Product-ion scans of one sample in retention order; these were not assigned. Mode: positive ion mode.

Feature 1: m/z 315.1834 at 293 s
117.039 3
129.041 3
131.057 5
145.038 8
147.054 8
157.039 7
159.091 2
171.057 14
172.061 3
173.072 5
187.090 100
188.093 12
199.091 16
209.112 6
213.108 17
214.111 2
226.116 2
227.124 8
251.163 2
269.174 5
315.183 13

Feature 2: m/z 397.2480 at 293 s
109.069 6
147.051 4
147.088 5
157.075 6
159.092 4
185.110 4
187.092 4
187.127 4
206.103 4
209.095 19
223.112 44
224.117 4
235.111 4
239.107 4
247.114 5
265.128 8
309.155 100
310.157 11
337.167 6
349.225 28
350.227 7
379.236 7
395.233 7
397.247 11

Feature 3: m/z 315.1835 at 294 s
117.039 4
129.041 4
131.057 6
143.058 3
145.038 8
147.054 9
147.091 2
157.040 8
159.091 3
171.057 16
171.093 3
172.062 2
173.073 4
187.090 100
188.093 12
199.091 16
200.095 2
209.113 6
213.108 17
214.111 2
227.125 8
251.163 2
269.175 5
315.183 10

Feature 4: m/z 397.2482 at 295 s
95.052 6
109.071 5
119.055 4
129.041 5
153.061 5
161.105 4
173.107 6
195.080 7
197.115 5
209.093 12
223.111 39
224.113 7
239.164 5
277.123 4
279.140 7
291.138 5
309.155 100
310.156 13
337.174 5
338.162 5
349.225 39
350.225 6
371.143 5
379.243 6
395.228 10
397.248 14

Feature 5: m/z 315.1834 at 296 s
109.069 2
117.039 3
129.041 3
131.057 7
143.059 3
145.038 8
147.054 9
147.090 2
157.039 8
159.092 3
171.057 14
171.093 2
172.062 2
173.073 5
187.090 100
188.093 12
199.091 16
209.112 6
213.108 16
214.111 3
227.124 8
251.163 2
269.174 4
271.190 3
315.183 10

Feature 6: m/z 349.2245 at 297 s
81.033 2
105.038 2
107.054 2
109.070 2
133.071 5
151.086 3
159.055 2
159.095 2
161.072 2
165.068 2
171.092 2
173.110 2
179.084 2
185.102 2
187.123 2
197.115 2
221.094 4
247.043 2
253.180 3
269.174 2
347.211 10
349.225 100

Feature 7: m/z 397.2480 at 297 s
109.071 5
121.072 5
133.073 7
147.088 5
159.094 4
209.096 11
211.089 4
215.127 4
223.112 25
224.111 5
254.181 4
275.149 4
277.131 8
309.155 100
310.156 13
349.225 29
350.229 10
361.164 4
389.149 4
391.168 4
395.235 10
397.250 5

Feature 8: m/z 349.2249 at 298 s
93.037 5
105.037 4
119.055 3
131.058 3
133.074 3
135.086 3
143.062 3
147.089 3
149.068 3
157.077 3
159.092 7
165.101 3
173.108 3
179.081 3
184.051 3
197.110 4
221.095 7
243.194 8
253.178 5
285.164 3
331.210 3
347.208 33
347.251 6
349.224 100

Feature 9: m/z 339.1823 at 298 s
93.035 6
123.049 3
133.074 3
135.091 4
147.050 3
157.039 3
159.093 5
171.093 3
175.089 4
256.247 3
295.188 9
323.185 24
339.182 100

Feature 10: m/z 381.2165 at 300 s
93.032 3
107.054 3
109.069 4
135.049 3
135.088 2
137.069 3
138.102 2
145.077 3
170.095 4
221.096 100
222.098 11
224.109 4
235.111 7
236.116 4
256.141 4
275.107 2
279.144 7
323.183 4
339.183 11
341.198 8
347.209 6
379.236 35

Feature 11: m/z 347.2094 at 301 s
95.053 3
105.038 3
108.053 3
125.068 3
129.043 3
131.021 3
133.072 9
135.090 4
145.076 11
147.090 5
148.066 3
149.107 3
159.093 3
163.051 3
163.128 3
167.097 3
171.091 3
173.071 3
173.110 5
185.106 3
187.129 4
197.113 3
203.090 3
221.096 100
222.098 6
223.102 3
235.112 26
236.114 3
243.196 10
347.209 72

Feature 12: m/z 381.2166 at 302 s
100.078 3
107.055 4
109.072 4
123.049 4
133.037 4
135.050 4
136.086 3
154.102 4
161.105 3
170.093 6
171.091 5
172.998 3
185.108 3
209.095 4
219.121 5
221.096 100
222.106 6
223.099 4
224.110 4
229.106 3
235.113 9
236.118 3
247.113 6
279.142 10
323.187 31
324.191 6
341.198 31
342.205 11
347.206 16
379.237 32

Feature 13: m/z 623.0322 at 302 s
125.962 4
269.921 5
289.929 5
291.924 4
331.943 9
351.950 6
353.944 4
373.954 4
393.963 19
413.970 14
415.966 10
455.982 15
457.977 6
475.989 19
477.985 34
540.004 91
541.008 10
558.014 28
559.017 3
623.032 100

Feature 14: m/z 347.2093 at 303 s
93.034 5
95.052 5
117.040 3
133.071 6
135.049 3
147.055 3
155.060 3
159.090 4
173.102 3
221.095 100
222.099 13
235.112 35
255.158 3
261.133 3
345.175 3
347.208 72

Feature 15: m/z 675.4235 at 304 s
191.082 3
221.098 2
301.203 4
323.186 31
324.189 6
329.162 13
339.183 2
341.198 84
342.202 20
343.208 3
347.208 8
348.214 3
349.224 3
355.179 11
357.194 100
358.197 26
359.205 4
361.189 2
363.205 3

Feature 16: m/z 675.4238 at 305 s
191.083 5
206.100 3
275.113 4
301.203 3
302.202 2
307.209 2
323.186 45
324.190 9
329.161 13
330.167 4
339.183 4
341.158 3
341.198 93
342.202 21
343.209 5
347.211 4
349.228 5
355.178 4
357.194 100
358.196 21
359.205 5
361.190 2
363.205 10
375.199 2
673.369 4

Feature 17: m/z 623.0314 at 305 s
289.929 4
331.944 10
351.949 8
353.944 4
393.963 19
395.961 4
413.970 13
415.964 13
455.983 15
457.979 6
475.989 20
477.984 34
478.983 4
540.004 85
541.007 11
558.014 25
623.032 100

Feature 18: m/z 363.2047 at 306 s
107.054 6
119.054 13
145.074 8
151.045 7
161.070 6
185.110 6
187.127 5
189.066 39
191.084 9
195.078 6
206.109 7
221.096 65
236.116 6
247.110 7
273.168 8
275.109 100
276.119 11
277.126 24
289.126 8
317.161 8
330.204 5
339.136 9
345.199 13
361.181 6
363.205 31

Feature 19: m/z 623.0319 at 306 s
269.922 4
289.928 6
311.937 4
329.948 4
331.943 11
333.938 4
351.952 7
353.947 4
393.963 17
395.958 4
413.969 13
415.966 12
455.983 17
457.979 6
475.989 18
477.984 33
540.004 92
541.006 9
558.015 30
559.017 4
623.032 100

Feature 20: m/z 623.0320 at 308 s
287.934 5
289.931 7
291.927 4
329.946 4
331.943 10
351.950 8
353.948 4
393.963 20
413.970 13
415.966 12
455.983 19
457.979 6
475.989 20
477.985 38
540.005 91
541.007 11
558.015 29
623.032 100

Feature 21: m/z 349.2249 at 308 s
93.033 4
95.051 8
121.072 6
145.073 5
147.050 5
147.091 7
157.077 6
159.092 11
173.110 12
175.092 5
187.126 9
195.079 8
243.194 7
253.179 6
301.170 6
347.203 11
349.224 100

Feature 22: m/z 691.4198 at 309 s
323.186 3
339.183 18
340.188 8
341.196 3
349.225 6
357.194 100
358.198 25
359.202 3
363.204 2
375.208 2

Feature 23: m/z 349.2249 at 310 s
79.020 5
93.034 4
107.055 6
123.050 8
133.070 7
145.074 8
155.060 5
157.076 7
159.090 10
173.072 4
185.107 5
211.127 6
219.114 5
253.178 13
317.195 6
347.214 7
349.225 100

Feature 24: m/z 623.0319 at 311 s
289.930 5
331.943 8
333.937 4
351.949 6
393.962 18
413.970 9
415.965 10
455.982 16
457.979 5
475.988 19
477.985 32
540.004 83
541.007 9
558.015 26
623.032 100

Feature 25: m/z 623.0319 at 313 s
289.930 5
291.926 4
331.943 9
351.951 7
353.944 5
393.962 18
395.959 4
413.970 10
415.966 10
455.982 15
457.977 5
475.989 17
477.984 31
540.004 88
541.007 9
558.016 30
623.032 100

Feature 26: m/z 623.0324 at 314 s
125.962 4
269.922 5
289.930 7
291.925 4
329.947 4
331.944 10
333.939 4
351.950 9
353.947 5
373.956 4
393.964 20
395.957 5
413.969 14
415.966 12
455.983 17
457.977 5
475.988 20
477.984 33
540.004 94
541.007 10
558.015 31
623.032 100

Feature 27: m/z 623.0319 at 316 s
269.923 5
287.932 4
289.929 6
290.914 4
291.927 4
329.949 4
331.944 12
351.950 9
353.946 4
393.963 21
395.958 4
413.971 15
415.966 14
455.981 17
457.979 6
475.988 20
477.985 37
478.982 4
540.004 92
541.008 11
558.015 29
623.031 100

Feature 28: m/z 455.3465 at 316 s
95.051 39
105.037 34
107.055 51
109.070 56
111.050 27
119.054 43
121.070 49
123.087 30
133.072 80
135.088 63
137.105 27
145.074 29
147.090 90
149.067 32
149.106 48
159.091 32
161.108 73
171.093 26
173.108 42
175.124 41
177.140 37
183.094 38
185.111 35
187.126 67
189.142 58
199.127 50
201.143 75
203.160 31
204.163 26
221.099 100
231.158 32
295.227 37
313.240 32
437.340 42
439.351 52
455.340 32

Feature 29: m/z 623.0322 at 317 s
125.962 4
269.923 4
287.934 5
289.929 7
290.913 4
291.926 4
329.947 5
331.944 12
333.939 4
351.950 7
353.946 5
393.963 24
395.960 4
413.971 13
415.966 12
455.982 17
457.981 6
475.990 22
477.985 38
478.984 4
540.004 96
541.008 10
558.015 32
559.015 4
623.032 100

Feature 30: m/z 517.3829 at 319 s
105.038 3
107.053 3
109.069 4
121.072 3
133.071 2
135.089 5
145.075 7
147.089 9
148.093 2
159.091 9
161.108 46
162.110 5
173.110 3
255.194 100
256.199 26
349.175 3
359.249 52
360.252 8
514.315 2
515.329 4

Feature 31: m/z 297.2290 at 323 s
67.015 4
79.017 6
81.033 15
83.011 5
91.020 3
93.035 9
95.051 27
96.057 3
107.053 3
109.069 16
117.039 6
119.056 5
121.071 10
123.089 4
131.057 6
133.069 3
135.089 8
137.069 3
137.106 3
141.097 5
145.074 10
147.092 5
149.068 3
153.101 6
169.097 3
169.135 22
181.136 4
183.115 100
184.118 10
187.123 4
197.109 3
211.129 3
233.211 3
251.220 15
261.202 3
297.226 3

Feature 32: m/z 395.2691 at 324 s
93.037 8
107.054 5
119.056 12
143.060 8
159.088 7
161.106 5
251.165 8
393.231 12
395.269 100

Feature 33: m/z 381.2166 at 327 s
69.033 4
81.034 5
93.035 3
95.052 5
95.985 4
97.066 4
106.978 9
107.055 4
109.071 3
121.071 7
131.055 8
133.072 4
135.086 3
143.059 4
157.075 3
163.049 3
173.110 20
179.082 6
180.087 7
185.109 4
209.095 100
210.097 7
211.101 3
221.097 9
235.113 22
263.112 4
265.125 11
268.283 9
291.142 8
292.289 6
293.126 7
310.298 15
313.174 5
331.186 6
357.167 9
375.177 8

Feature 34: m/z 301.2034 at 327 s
91.020 4
95.052 3
105.037 7
107.053 3
109.069 13
117.039 22
118.042 2
129.041 4
131.057 40
132.062 2
133.073 100
134.076 9
135.087 2
143.058 11
145.075 7
147.090 11
155.060 3
157.077 6
159.091 40
160.095 4
169.077 2
171.093 5
173.109 41
174.112 5
181.079 3
183.094 3
185.110 17
186.113 3
197.110 2
199.128 9
213.145 4
223.130 3
255.194 8
301.203 3

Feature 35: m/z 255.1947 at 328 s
91.019 3
115.024 4
116.030 2
117.040 10
128.032 7
129.041 14
130.045 2
131.057 89
132.059 11
133.074 5
141.043 2
142.048 3
143.059 52
144.060 4
145.076 3
156.065 3
157.075 6
159.093 7
170.085 2
173.108 100
174.112 9
185.110 53
186.113 7
199.128 3

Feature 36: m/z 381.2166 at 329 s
95.015 4
95.052 6
95.983 6
97.067 4
105.038 4
106.979 6
107.056 3
109.068 6
129.039 3
133.073 8
137.029 5
149.070 4
151.086 4
173.109 12
179.081 5
191.083 4
191.162 3
193.060 4
209.095 100
210.099 9
221.097 8
235.113 38
236.113 5
247.116 8
265.125 17
268.285 18
291.142 4
292.288 6
293.126 7
310.297 14
311.295 4
313.170 5
339.150 6
357.166 5
375.178 6
379.232 5

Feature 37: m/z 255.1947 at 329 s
91.019 3
115.023 2
117.038 4
128.033 9
129.040 11
131.057 80
132.061 9
133.073 4
142.049 3
143.058 38
144.061 4
157.076 5
159.093 5
160.095 2
170.086 3
171.091 5
173.109 100
174.112 14
185.110 55
186.113 8

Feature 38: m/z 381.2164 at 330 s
81.035 4
95.985 9
97.066 4
106.977 4
108.993 8
109.069 4
121.072 4
123.011 4
127.980 4
133.072 10
135.051 4
149.068 4
159.091 4
165.028 6
173.109 14
179.082 5
185.112 4
191.082 4
209.095 100
210.099 14
221.101 6
235.112 25
236.115 7
247.115 7
263.110 7
265.126 20
266.128 4
268.284 17
292.283 6
293.123 8
310.299 4
313.177 4
331.191 4
357.165 7
375.174 7
379.239 13

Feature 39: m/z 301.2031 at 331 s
81.033 3
91.019 7
95.051 6
105.037 12
109.069 12
117.039 26
118.043 3
119.054 4
121.071 2
129.040 5
131.057 29
132.061 3
133.073 100
134.076 9
135.090 2
143.058 9
145.074 8
147.090 13
148.093 2
155.059 6
157.075 5
159.091 28
160.095 3
167.061 3
169.079 3
171.092 2
173.109 34
174.113 4
181.079 2
183.093 2
185.110 13
199.127 6
211.129 4
225.147 2
253.178 4
255.195 4

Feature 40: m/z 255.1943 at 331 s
91.020 5
105.039 2
115.023 5
117.039 6
128.033 13
129.041 10
131.057 91
132.058 9
133.074 4
143.059 42
144.063 7
155.061 3
156.062 3
157.074 3
159.089 3
160.095 3
171.094 5
173.109 100
174.112 13
185.110 65
186.114 9

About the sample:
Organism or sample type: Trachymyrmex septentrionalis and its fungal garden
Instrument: impact HD
Latitude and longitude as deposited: 34.69 N, 78.62 W
Extract: dichloromethane:methanol 2:1
Material: fungus garden
Dataset: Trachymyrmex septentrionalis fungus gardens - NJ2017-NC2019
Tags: Trachymyrmex septentrionalis, Fungus garden, Fungus-growing ants
